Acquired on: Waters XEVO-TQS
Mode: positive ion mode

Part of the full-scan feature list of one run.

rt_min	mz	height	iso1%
11.23	496.198	8.8e6	-
11.23	326.626	8.1e6	-
11.23	666.656	8.0e6	-
11.23	460.608	7.9e6	-
11.23	430.393	7.5e6	-
11.23	474.626	7.3e6	-
11.29	430.329	8.7e6	-
11.29	562.578	8.4e6	-
11.29	562.642	8.1e6	-
11.29	683.554	7.8e6	-
11.29	487.941	7.8e6	-
11.34	752.362	9.2e6	-
11.34	752.426	7.5e6	-
11.34	606.104	7.4e6	-
11.39	606.232	9.5e6	-
11.39	583.957	9.2e6	-
11.39	584.021	9.0e6	-
11.39	578.708	8.3e6	-
11.50	518.602	1.0e7	-
11.50	239.754	8.1e6	-
11.55	496.454	9.0e6	-
11.55	628.571	8.6e6	-
11.55	583.893	7.7e6	-
11.66	584.789	8.8e6	-
11.71	460.159	9.3e6	-
11.71	305.692	9.2e6	-
11.71	488.069	7.9e6	-
11.76	606.488	9.1e6	-
11.76	430.457	7.8e6	-
11.76	430.265	7.6e6	-
11.81	516.682	9.2e6	-
11.81	540.622	8.8e6	-
11.87	628.443	8.2e6	-
11.87	473.922	8.1e6	-
11.87	488.005	7.6e6	-
11.92	584.853	9.8e6	-
11.92	539.982	8.4e6	-
11.92	528.076	7.6e6	-
11.97	798.575	7.8e6	-
12.03	584.981	1.1e7	-
12.03	628.187	9.2e6	-
12.03	562.065	9.0e6	-
12.03	540.046	8.5e6	-
12.03	528.012	7.7e6	-
12.03	446.525	7.4e6	-
12.08	754.474	7.9e6	-
12.08	570.195	7.5e6	-
12.13	528.204	9.8e6	-
12.18	488.325	7.9e6	-
12.24	303.644	1.1e7	-
12.29	528.588	9.3e6	-
12.34	123.875	1.0e7	-
12.34	584.789	8.8e6	-
12.34	474.562	8.2e6	-
12.34	430.137	7.9e6	-
12.34	684.002	7.6e6	-
12.39	388.592	8.8e6	-
12.39	123.811	8.2e6	-
12.45	124.067	1.1e7	-
12.45	528.652	8.4e6	-
12.45	123.747	8.3e6	-
12.45	402.676	7.9e6	-
12.45	752.362	7.4e6	-
12.50	584.725	1.0e7	-
12.50	408.309	7.3e6	-
12.55	474.498	1.1e7	-
12.55	430.201	8.5e6	-
12.55	518.026	7.9e6	-
12.61	584.917	9.4e6	-
12.61	489.669	8.1e6	-
12.61	570.131	7.8e6	-
12.66	754.538	8.6e6	-
12.66	562.578	8.2e6	-
12.71	165.298	9.9e6	-
12.71	124.131	9.8e6	-
12.71	628.571	8.6e6	-
12.71	570.451	8.4e6	-
12.76	496.390	1.0e7	-
12.76	577.684	1.0e7	-
12.76	584.085	9.4e6	-
12.82	181.239	1.2e7	-
12.82	180.663	1.1e7	-
12.82	180.599	9.0e6	-
12.82	570.387	8.2e6	-
12.87	140.329	1.3e7	-
12.87	180.791	1.3e7	-
12.87	181.303	9.1e6	-
12.87	798.511	8.1e6	-
12.87	711.334	8.0e6	-
12.92	123.939	9.5e6	-
12.92	460.159	9.4e6	-
12.92	326.626	8.1e6	-
13.03	534.605	9.5e6	-
13.03	583.957	8.1e6	-
13.03	628.379	8.0e6	-
13.03	487.941	7.3e6	-
13.08	164.722	1.0e7	-
13.08	528.268	9.8e6	-
13.08	753.898	8.9e6	-
13.08	473.922	7.8e6	-
13.08	562.001	7.5e6	-
13.13	628.443	8.8e6	-
13.13	490.565	7.2e6	-
13.19	666.592	9.6e6	-
13.19	430.329	7.2e6	-
13.29	628.251	9.8e6	-
13.29	528.140	8.3e6	-
13.29	578.708	7.3e6	-
13.34	570.067	7.6e6	-
13.40	711.206	9.3e6	-
13.40	797.935	8.0e6	-
13.40	570.323	7.8e6	-
13.40	528.716	7.4e6	-
13.45	570.259	8.0e6	-
13.45	496.006	8.0e6	-
13.45	687.267	7.7e6	-
13.50	754.410	9.3e6	-
13.50	665.696	8.0e6	-
13.55	539.918	9.8e6	-
13.55	473.986	7.6e6	-
13.61	496.134	9.0e6	-
13.61	496.390	8.2e6	-
13.66	540.686	9.5e6	-
13.66	570.195	9.2e6	-
13.66	518.090	8.4e6	-
13.66	489.669	8.2e6	-
13.71	584.597	9.7e6	-
13.77	460.543	9.0e6	-
13.77	387.888	8.5e6	-
13.77	488.389	8.2e6	-
13.82	666.656	8.8e6	-
13.87	584.853	8.4e6	-
13.87	460.608	7.2e6	-
13.92	570.131	8.0e6	-
13.98	303.644	1.1e7	-
13.98	606.168	9.9e6	-
13.98	606.424	8.5e6	-
13.98	584.021	8.0e6	-
14.03	628.571	9.0e6	-
14.08	326.049	9.9e6	-
14.13	606.104	8.3e6	-
14.19	518.218	1.0e7	-
14.19	562.578	8.5e6	-
14.19	711.398	8.2e6	-
14.19	488.325	7.7e6	-
14.24	584.981	9.3e6	-
14.24	540.686	8.6e6	-
14.29	460.159	8.8e6	-
14.29	430.393	8.8e6	-
14.29	496.134	7.6e6	-
14.29	570.259	7.3e6	-
14.40	570.579	7.3e6	-
14.50	124.259	9.4e6	-
14.50	474.562	9.3e6	-
14.50	628.891	8.9e6	-
14.50	124.067	8.3e6	-
14.50	584.853	7.7e6	-
14.50	239.754	7.7e6	-
14.61	583.957	8.3e6	-
14.61	487.941	7.2e6	-
